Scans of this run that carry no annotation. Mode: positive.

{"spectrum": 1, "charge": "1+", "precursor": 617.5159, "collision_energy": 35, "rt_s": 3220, "ions": {"261.055": 22, "283.325": 23, "317.259": 39, "335.196": 37, "337.409": 69, "345.381": 29, "363.160": 22, "373.366": 34, "387.392": 34, "389.282": 21, "409.265": 20, "417.491": 28, "419.047": 21, "421.388": 26, "431.381": 30, "445.323": 39, "459.438": 25, "463.365": 20, "491.533": 27, "501.396": 27, "505.450": 73, "507.469": 30, "515.480": 46, "519.362": 98, "525.544": 302, "533.407": 116, "543.521": 183, "547.573": 61, "559.548": 35, "561.370": 55, "563.283": 24, "581.548": 38, "599.428": 999}}

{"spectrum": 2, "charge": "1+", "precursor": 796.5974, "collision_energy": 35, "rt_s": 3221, "ions": {"275.062": 129, "317.175": 232, "320.820": 120, "333.755": 81, "335.327": 81, "337.289": 214, "369.192": 50, "390.949": 99, "421.027": 82, "449.113": 67, "461.435": 70, "479.434": 89, "482.064": 76, "495.120": 52, "497.121": 302, "499.422": 216, "500.179": 79, "502.500": 84, "516.515": 52, "535.154": 54, "548.160": 59, "553.112": 440, "553.843": 142, "555.351": 229, "556.278": 107, "571.546": 73, "576.559": 51, "599.439": 269, "610.325": 91, "616.210": 50, "617.436": 999, "635.077": 83, "706.282": 67, "737.441": 271, "758.524": 84, "760.488": 113}}

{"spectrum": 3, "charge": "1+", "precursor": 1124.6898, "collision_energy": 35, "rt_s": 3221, "ions": {"864.531": 33, "994.510": 32, "995.554": 72, "1038.634": 30, "1065.782": 434, "1066.623": 999, "1067.603": 48, "1096.636": 30, "1105.710": 80, "1106.599": 260}}

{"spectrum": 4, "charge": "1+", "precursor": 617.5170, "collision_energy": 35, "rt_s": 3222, "ions": {"245.257": 25, "317.341": 44, "325.311": 21, "331.299": 37, "335.285": 50, "337.374": 54, "339.356": 60, "349.217": 21, "359.343": 21, "387.429": 25, "391.327": 24, "401.396": 21, "405.169": 30, "409.304": 33, "417.473": 31, "419.496": 24, "423.499": 22, "431.413": 27, "433.320": 26, "449.384": 23, "477.468": 23, "491.325": 62, "501.398": 38, "505.370": 82, "507.428": 65, "515.475": 29, "519.463": 100, "525.494": 248, "533.530": 92, "543.518": 229, "547.461": 42, "559.429": 27, "561.406": 74, "563.727": 27, "581.586": 27, "599.498": 999}}

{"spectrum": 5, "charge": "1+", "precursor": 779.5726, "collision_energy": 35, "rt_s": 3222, "ions": {"313.295": 90, "317.284": 75, "333.379": 61, "337.356": 401, "387.209": 231, "398.329": 129, "425.326": 91, "442.439": 88, "445.423": 402, "456.260": 73, "471.754": 79, "497.409": 390, "501.269": 233, "502.370": 643, "508.864": 101, "520.987": 77, "556.870": 113, "599.565": 86, "609.562": 91, "615.324": 140, "617.511": 999, "625.737": 174, "634.215": 103, "639.451": 348, "649.253": 87, "679.537": 121, "682.479": 90, "688.410": 100, "696.843": 152, "703.282": 101, "717.306": 131, "725.658": 622, "743.747": 139, "749.289": 68, "761.187": 730, "763.609": 126}}

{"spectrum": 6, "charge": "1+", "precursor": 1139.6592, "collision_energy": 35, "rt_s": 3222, "ions": {"1010.509": 47, "1053.521": 29, "1081.555": 999, "1082.566": 27, "1111.552": 26, "1121.578": 390}}

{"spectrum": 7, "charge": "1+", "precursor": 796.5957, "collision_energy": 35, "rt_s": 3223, "ions": {"274.864": 52, "317.202": 58, "319.392": 112, "331.175": 80, "333.330": 40, "335.244": 73, "337.126": 109, "338.330": 43, "339.796": 45, "351.328": 59, "361.148": 124, "363.324": 28, "379.023": 63, "478.755": 64, "496.886": 67, "497.534": 114, "499.225": 124, "502.257": 31, "545.597": 33, "553.203": 222, "554.278": 50, "555.355": 195, "556.164": 38, "597.827": 86, "599.266": 226, "617.454": 999, "660.638": 57, "667.094": 67, "701.644": 35, "703.443": 70, "737.656": 170, "743.601": 67, "745.843": 34, "758.834": 36, "761.286": 66, "765.490": 47}}

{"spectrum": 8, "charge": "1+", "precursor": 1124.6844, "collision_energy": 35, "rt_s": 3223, "ions": {"864.606": 23, "994.516": 27, "995.652": 73, "1038.109": 38, "1038.747": 24, "1065.761": 437, "1066.634": 999, "1067.648": 23, "1096.596": 36, "1105.658": 66, "1106.643": 277}}

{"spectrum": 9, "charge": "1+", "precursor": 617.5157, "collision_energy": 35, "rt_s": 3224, "ions": {"261.191": 26, "317.125": 29, "331.258": 24, "335.358": 29, "337.362": 89, "339.299": 42, "349.398": 22, "359.437": 29, "377.296": 21, "387.394": 27, "391.365": 24, "401.491": 22, "403.414": 25, "405.334": 22, "417.388": 28, "429.508": 22, "431.390": 39, "435.354": 26, "449.405": 33, "461.391": 24, "473.569": 22, "477.484": 25, "491.400": 47, "501.328": 28, "505.404": 59, "507.539": 60, "515.510": 34, "519.538": 87, "525.502": 290, "533.393": 101, "543.514": 210, "547.473": 36, "561.391": 58, "581.558": 49, "599.437": 999}}

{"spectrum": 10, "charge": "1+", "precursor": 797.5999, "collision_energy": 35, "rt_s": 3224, "ions": {"263.037": 85, "274.829": 73, "315.256": 63, "317.290": 79, "319.237": 581, "320.272": 137, "331.410": 59, "333.343": 230, "335.206": 190, "336.689": 65, "337.350": 373, "345.188": 65, "351.311": 60, "361.143": 235, "377.223": 133, "379.295": 129, "391.349": 71, "392.397": 90, "393.259": 93, "421.250": 72, "421.891": 83, "445.518": 107, "463.336": 103, "479.266": 58, "481.338": 95, "497.245": 320, "498.408": 144, "499.263": 999, "537.123": 62, "553.208": 482, "554.615": 139, "555.240": 939, "556.297": 66, "600.418": 229, "618.441": 413, "758.397": 79}}

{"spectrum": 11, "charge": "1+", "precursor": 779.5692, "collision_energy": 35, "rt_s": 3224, "ions": {"245.255": 132, "337.222": 321, "361.319": 147, "409.359": 151, "423.413": 87, "456.045": 307, "464.768": 151, "497.269": 161, "499.008": 204, "499.707": 83, "502.565": 177, "523.242": 353, "549.294": 241, "554.238": 103, "558.810": 262, "568.284": 137, "579.369": 96, "617.263": 999, "617.937": 151, "629.591": 208, "638.511": 134, "651.101": 272, "659.540": 75, "679.278": 151, "689.793": 76, "697.338": 373, "707.299": 180, "710.711": 118, "722.405": 174, "724.247": 123, "725.729": 75, "730.260": 204, "735.131": 159, "743.518": 101, "747.456": 197, "761.432": 337}}

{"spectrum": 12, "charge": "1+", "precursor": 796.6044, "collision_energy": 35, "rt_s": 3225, "ions": {"261.162": 59, "308.032": 102, "317.068": 57, "321.017": 58, "337.412": 242, "391.037": 145, "392.828": 59, "406.866": 49, "408.152": 129, "463.389": 168, "477.511": 53, "491.425": 44, "497.199": 223, "499.248": 303, "502.869": 72, "518.464": 43, "529.275": 56, "553.351": 282, "555.250": 225, "599.436": 196, "613.510": 78, "616.905": 97, "617.520": 999, "655.759": 45, "657.016": 188, "667.068": 66, "676.448": 76, "678.161": 86, "712.502": 53, "737.428": 186, "750.302": 48, "751.285": 51, "758.411": 88, "759.501": 59, "761.577": 80, "779.297": 165}}

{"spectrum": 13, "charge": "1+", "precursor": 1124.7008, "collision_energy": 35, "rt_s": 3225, "ions": {"864.566": 20, "994.549": 27, "995.583": 81, "1038.569": 37, "1065.743": 351, "1066.653": 999, "1067.601": 40, "1096.558": 40, "1105.830": 82, "1106.641": 269}}

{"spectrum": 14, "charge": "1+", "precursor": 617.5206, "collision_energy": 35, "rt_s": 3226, "ions": {"261.194": 32, "263.257": 32, "303.356": 22, "317.335": 34, "321.327": 32, "325.309": 34, "331.268": 27, "335.291": 34, "337.308": 76, "339.384": 67, "359.381": 34, "363.346": 24, "367.427": 23, "373.442": 24, "377.422": 25, "387.422": 30, "391.307": 24, "403.460": 23, "413.494": 24, "417.389": 33, "431.345": 28, "435.474": 34, "445.314": 30, "487.551": 29, "491.411": 52, "505.435": 78, "507.552": 51, "515.442": 32, "519.581": 69, "525.577": 244, "533.506": 80, "543.539": 191, "559.554": 58, "561.600": 49, "581.497": 42, "599.529": 999}}

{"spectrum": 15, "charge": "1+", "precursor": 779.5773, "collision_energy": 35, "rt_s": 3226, "ions": {"270.009": 180, "337.306": 77, "353.098": 181, "371.788": 240, "379.020": 142, "407.245": 110, "455.419": 146, "472.855": 61, "481.247": 129, "495.020": 96, "497.148": 160, "497.938": 382, "502.532": 500, "567.252": 76, "569.799": 75, "577.200": 110, "601.123": 349, "615.644": 61, "617.422": 999, "638.166": 80, "642.496": 377, "645.470": 145, "651.475": 226, "659.659": 122, "680.712": 310, "689.486": 141, "697.426": 442, "699.123": 677, "707.708": 117, "715.438": 176, "722.544": 340, "732.369": 102, "743.544": 418, "752.869": 152, "761.304": 288, "764.478": 165}}

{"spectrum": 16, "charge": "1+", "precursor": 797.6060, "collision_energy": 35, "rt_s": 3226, "ions": {"224.970": 51, "275.147": 91, "293.084": 51, "317.073": 213, "319.307": 304, "333.379": 80, "335.329": 287, "337.256": 356, "353.288": 51, "359.220": 61, "361.375": 134, "371.357": 85, "390.943": 174, "409.194": 52, "412.470": 54, "420.279": 107, "443.141": 54, "445.135": 57, "479.191": 53, "481.294": 140, "492.880": 117, "497.282": 288, "498.038": 51, "499.327": 999, "500.251": 130, "553.204": 314, "554.133": 84, "555.257": 968, "556.253": 155, "617.487": 63, "618.591": 366, "635.353": 78, "657.905": 47, "738.235": 56, "758.755": 53, "762.512": 58}}

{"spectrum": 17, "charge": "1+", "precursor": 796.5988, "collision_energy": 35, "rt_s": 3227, "ions": {"259.312": 44, "307.187": 100, "317.193": 42, "319.303": 93, "337.234": 205, "339.230": 59, "391.323": 47, "392.873": 43, "395.066": 88, "443.715": 55, "475.287": 55, "493.319": 83, "497.904": 69, "499.116": 158, "500.319": 43, "517.448": 55, "535.106": 63, "535.802": 49, "548.934": 344, "553.032": 49, "554.421": 95, "555.259": 70, "580.739": 77, "589.407": 56, "599.470": 463, "617.523": 999, "655.583": 75, "676.867": 56, "684.983": 63, "715.403": 95, "722.363": 110, "730.304": 65, "737.068": 223, "758.520": 224, "759.342": 150, "778.471": 95}}

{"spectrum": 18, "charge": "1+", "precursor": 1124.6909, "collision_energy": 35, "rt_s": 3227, "ions": {"994.964": 28, "995.611": 50, "1038.711": 34, "1065.755": 140, "1066.615": 999, "1067.570": 36, "1096.615": 33, "1106.512": 278}}

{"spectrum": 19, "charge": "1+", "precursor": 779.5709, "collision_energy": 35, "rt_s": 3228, "ions": {"282.936": 122, "306.232": 212, "319.187": 139, "325.400": 191, "333.000": 128, "338.173": 192, "353.299": 320, "408.336": 355, "416.903": 93, "425.030": 60, "443.273": 53, "455.531": 72, "461.685": 102, "463.469": 147, "496.905": 218, "497.545": 177, "499.727": 695, "503.562": 122, "523.262": 69, "529.026": 179, "551.316": 58, "555.848": 118, "567.346": 188, "576.612": 243, "617.563": 999, "625.331": 140, "640.024": 113, "656.567": 344, "697.429": 57, "699.869": 72, "707.669": 216, "721.687": 150, "723.617": 346, "743.336": 142, "761.231": 461, "762.361": 133}}

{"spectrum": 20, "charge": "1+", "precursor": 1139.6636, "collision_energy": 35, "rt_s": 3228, "ions": {"1010.545": 44, "1053.628": 35, "1081.556": 999, "1082.580": 23, "1111.653": 26, "1121.596": 398}}

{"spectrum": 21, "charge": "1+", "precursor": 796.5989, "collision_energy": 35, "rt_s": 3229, "ions": {"317.302": 153, "337.101": 94, "337.770": 43, "347.373": 82, "361.315": 59, "391.316": 49, "409.911": 41, "419.461": 83, "438.162": 42, "439.324": 35, "443.233": 42, "479.483": 32, "496.897": 202, "499.078": 88, "500.888": 51, "502.757": 61, "517.792": 120, "521.253": 78, "535.213": 45, "553.265": 300, "554.240": 117, "555.212": 193, "570.256": 31, "588.008": 49, "599.449": 263, "602.506": 67, "617.451": 999, "656.473": 60, "684.444": 70, "715.592": 55, "737.284": 209, "758.335": 122, "759.363": 35, "761.136": 181, "773.330": 33, "778.447": 92}}

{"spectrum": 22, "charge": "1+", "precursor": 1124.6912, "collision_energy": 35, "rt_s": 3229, "ions": {"994.592": 28, "995.568": 68, "1038.636": 36, "1065.663": 300, "1066.606": 999, "1067.611": 44, "1096.662": 44, "1105.830": 81, "1106.640": 247}}

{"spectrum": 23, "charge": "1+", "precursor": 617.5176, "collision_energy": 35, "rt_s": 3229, "ions": {"245.264": 26, "261.258": 42, "297.253": 27, "301.192": 21, "303.288": 26, "317.324": 40, "331.299": 28, "335.337": 44, "337.365": 72, "345.353": 38, "359.299": 28, "363.410": 39, "373.433": 37, "377.434": 24, "391.209": 23, "401.433": 23, "417.277": 34, "427.395": 23, "435.275": 24, "473.519": 30, "477.276": 27, "491.436": 61, "501.409": 41, "505.353": 67, "507.439": 89, "515.467": 30, "519.474": 110, "525.555": 283, "533.418": 81, "543.558": 220, "547.528": 27, "559.567": 25, "561.586": 54, "563.545": 31, "581.497": 48, "599.455": 999}}

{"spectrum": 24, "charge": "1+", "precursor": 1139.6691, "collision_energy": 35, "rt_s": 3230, "ions": {"1010.454": 53, "1053.470": 26, "1081.559": 999, "1082.603": 32, "1111.491": 27, "1121.555": 363}}

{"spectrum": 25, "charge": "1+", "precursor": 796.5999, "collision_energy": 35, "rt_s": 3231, "ions": {"309.170": 67, "317.382": 46, "333.280": 58, "335.162": 46, "336.739": 62, "355.916": 51, "376.862": 57, "391.392": 57, "466.547": 33, "478.996": 63, "497.288": 164, "499.241": 159, "514.286": 50, "515.921": 80, "548.357": 79, "553.170": 150, "553.783": 50, "554.885": 73, "568.967": 64, "599.608": 170, "609.763": 36, "617.483": 999, "635.512": 88, "647.591": 102, "655.818": 50, "660.540": 77, "669.282": 55, "672.252": 77, "680.639": 46, "737.424": 240, "750.984": 41, "758.394": 82, "761.724": 88, "767.985": 73, "777.634": 36, "778.564": 72}}

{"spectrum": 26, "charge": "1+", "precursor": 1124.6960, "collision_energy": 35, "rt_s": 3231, "ions": {"995.552": 67, "1038.662": 45, "1065.748": 158, "1066.620": 999, "1067.700": 38, "1096.655": 38, "1106.529": 272}}

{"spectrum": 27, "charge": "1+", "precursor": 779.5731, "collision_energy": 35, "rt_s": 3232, "ions": {"337.316": 262, "362.902": 54, "380.123": 88, "381.342": 108, "389.374": 73, "407.990": 201, "442.258": 117, "442.959": 175, "445.228": 55, "455.220": 43, "477.670": 294, "478.486": 108, "497.317": 90, "502.448": 484, "512.671": 400, "590.404": 42, "599.346": 172, "611.156": 59, "616.343": 96, "617.558": 999, "629.297": 34, "630.629": 232, "659.480": 87, "661.386": 65, "667.443": 37, "689.190": 126, "697.218": 533, "707.690": 160, "713.419": 128, "726.730": 39, "735.373": 43, "742.897": 114, "743.774": 42, "747.649": 193, "761.361": 482}}

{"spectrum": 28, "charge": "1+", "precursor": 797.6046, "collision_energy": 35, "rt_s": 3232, "ions": {"261.025": 77, "317.225": 330, "319.075": 337, "327.300": 90, "332.663": 92, "333.269": 144, "337.243": 615, "338.076": 235, "344.211": 90, "359.733": 120, "371.181": 92, "421.255": 221, "425.309": 118, "427.174": 162, "445.386": 96, "481.117": 76, "497.301": 659, "498.682": 459, "499.302": 999, "500.263": 190, "502.262": 84, "549.335": 110, "553.256": 259, "554.299": 220, "555.341": 806, "556.318": 126, "600.098": 301, "600.797": 173, "617.570": 134, "618.518": 681, "635.575": 84, "639.269": 164, "735.638": 118, "738.270": 124, "758.692": 104, "762.475": 124}}

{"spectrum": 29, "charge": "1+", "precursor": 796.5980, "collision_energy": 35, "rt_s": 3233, "ions": {"273.147": 51, "292.298": 32, "305.109": 30, "321.347": 34, "335.326": 101, "346.797": 29, "389.818": 24, "413.035": 27, "500.340": 33, "512.474": 26, "537.331": 37, "542.483": 27, "553.423": 159, "554.170": 32, "555.602": 50, "599.540": 68, "613.381": 26, "617.307": 999, "623.444": 40, "657.119": 63, "661.697": 57, "665.646": 60, "668.690": 28, "678.506": 74, "697.273": 29, "698.545": 31, "699.477": 88, "703.927": 23, "721.769": 31, "729.292": 48, "737.177": 136, "743.815": 34, "750.459": 49, "758.636": 133, "759.529": 86, "761.804": 33}}

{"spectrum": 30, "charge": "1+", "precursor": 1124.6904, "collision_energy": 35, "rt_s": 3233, "ions": {"994.553": 36, "995.621": 66, "1038.597": 24, "1065.563": 387, "1066.596": 999, "1067.596": 30, "1096.640": 28, "1105.669": 89, "1106.617": 255}}

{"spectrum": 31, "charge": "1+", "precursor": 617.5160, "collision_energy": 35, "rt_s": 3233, "ions": {"245.294": 21, "261.278": 49, "275.334": 30, "303.351": 22, "317.318": 32, "331.385": 27, "335.292": 55, "337.384": 60, "345.210": 23, "359.364": 28, "363.402": 25, "373.354": 37, "377.331": 21, "387.467": 25, "403.354": 31, "417.435": 26, "427.386": 22, "431.359": 29, "447.431": 23, "459.283": 26, "477.333": 31, "487.496": 23, "491.428": 54, "501.367": 21, "505.468": 65, "507.527": 58, "515.431": 24, "519.425": 83, "525.497": 273, "533.442": 95, "543.562": 230, "547.476": 41, "559.510": 30, "561.531": 40, "581.476": 46, "599.467": 999}}

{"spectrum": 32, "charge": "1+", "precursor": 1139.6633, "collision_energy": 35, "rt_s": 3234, "ions": {"1010.519": 33, "1053.584": 31, "1081.508": 999, "1082.513": 35, "1111.540": 31, "1121.541": 395}}

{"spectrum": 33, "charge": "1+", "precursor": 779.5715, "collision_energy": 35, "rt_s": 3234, "ions": {"243.263": 120, "337.086": 132, "389.117": 75, "407.744": 65, "419.298": 145, "436.459": 123, "455.132": 143, "456.275": 111, "472.363": 126, "473.181": 215, "477.287": 150, "481.296": 96, "497.407": 81, "499.252": 199, "502.167": 336, "504.143": 59, "505.689": 139, "515.377": 150, "523.409": 61, "533.476": 115, "581.605": 87, "610.465": 77, "614.944": 66, "617.638": 946, "625.806": 186, "639.396": 117, "645.550": 70, "677.777": 68, "680.604": 90, "690.442": 207, "697.518": 73, "707.887": 58, "723.859": 161, "725.401": 106, "743.346": 157, "761.299": 999}}

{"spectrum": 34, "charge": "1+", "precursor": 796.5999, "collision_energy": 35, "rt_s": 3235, "ions": {"319.321": 39, "337.245": 75, "340.018": 218, "349.142": 29, "366.254": 49, "390.875": 51, "458.790": 34, "479.198": 43, "480.276": 147, "499.183": 122, "503.411": 65, "514.398": 41, "518.454": 38, "520.458": 56, "540.726": 27, "551.467": 79, "553.614": 148, "555.142": 151, "573.256": 126, "594.191": 75, "597.889": 148, "599.576": 449, "617.361": 999, "646.283": 49, "648.968": 62, "655.510": 63, "660.830": 55, "665.810": 63, "678.863": 107, "682.492": 31, "736.972": 143, "737.601": 259, "750.621": 43, "758.022": 96, "759.441": 31, "778.557": 92}}

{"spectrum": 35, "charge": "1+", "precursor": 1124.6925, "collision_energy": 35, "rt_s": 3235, "ions": {"864.552": 23, "994.629": 24, "995.597": 69, "1038.577": 34, "1065.785": 360, "1066.619": 999, "1067.636": 43, "1096.662": 34, "1105.780": 71, "1106.663": 267}}

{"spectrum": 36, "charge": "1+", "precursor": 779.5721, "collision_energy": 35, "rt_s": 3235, "ions": {"281.891": 109, "335.227": 115, "339.225": 93, "351.267": 120, "407.297": 90, "416.200": 72, "429.293": 102, "445.405": 78, "455.091": 101, "456.287": 75, "467.278": 185, "478.332": 178, "479.655": 216, "497.304": 135, "502.420": 261, "505.733": 147, "520.793": 65, "567.172": 98, "585.351": 119, "611.426": 128, "615.739": 216, "616.699": 149, "617.469": 999, "626.121": 107, "629.899": 489, "657.363": 62, "675.118": 70, "685.372": 75, "689.407": 58, "693.508": 58, "698.966": 60, "699.601": 58, "725.793": 163, "735.233": 169, "761.402": 785, "763.655": 104}}

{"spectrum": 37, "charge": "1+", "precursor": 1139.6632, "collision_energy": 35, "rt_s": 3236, "ions": {"1010.513": 40, "1053.516": 34, "1081.566": 999, "1082.639": 37, "1121.563": 379}}

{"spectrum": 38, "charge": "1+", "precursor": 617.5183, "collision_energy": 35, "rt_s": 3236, "ions": {"261.322": 60, "263.216": 32, "275.323": 25, "289.276": 29, "303.238": 29, "317.130": 31, "335.383": 57, "337.255": 71, "339.264": 66, "359.420": 33, "373.380": 25, "377.380": 28, "387.412": 34, "391.384": 29, "417.478": 27, "431.352": 27, "435.356": 28, "443.525": 26, "445.390": 30, "447.531": 29, "473.443": 32, "477.402": 31, "487.451": 42, "491.561": 46, "501.368": 36, "505.512": 72, "507.509": 57, "519.489": 107, "525.445": 307, "533.348": 73, "543.562": 190, "547.529": 31, "559.539": 23, "561.366": 63, "581.548": 38, "599.408": 999}}

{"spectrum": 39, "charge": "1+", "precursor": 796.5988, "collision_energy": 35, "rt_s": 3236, "ions": {"329.716": 33, "335.278": 62, "337.167": 101, "391.454": 24, "403.036": 82, "432.322": 53, "440.510": 25, "477.513": 106, "519.275": 100, "520.176": 74, "526.214": 22, "547.037": 38, "553.196": 209, "555.336": 30, "575.630": 39, "599.538": 298, "609.372": 24, "613.377": 33, "617.406": 999, "620.192": 34, "639.231": 61, "649.937": 40, "656.986": 73, "671.261": 71, "695.599": 35, "737.371": 186, "740.853": 63, "743.608": 75, "752.507": 35, "758.380": 131, "759.396": 28, "761.259": 110}}

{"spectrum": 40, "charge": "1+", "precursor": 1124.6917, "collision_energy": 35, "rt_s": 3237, "ions": {"994.572": 22, "995.504": 70, "1038.613": 27, "1065.792": 275, "1066.647": 999, "1067.653": 40, "1096.591": 41, "1105.759": 38, "1106.601": 233}}

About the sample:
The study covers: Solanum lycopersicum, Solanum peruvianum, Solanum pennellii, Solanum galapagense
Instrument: LTQ-FT (Thermo Fisher Scientific)
This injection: cultivar: LA1408; organism: Solanum galapagense; tissue: fruit
Project: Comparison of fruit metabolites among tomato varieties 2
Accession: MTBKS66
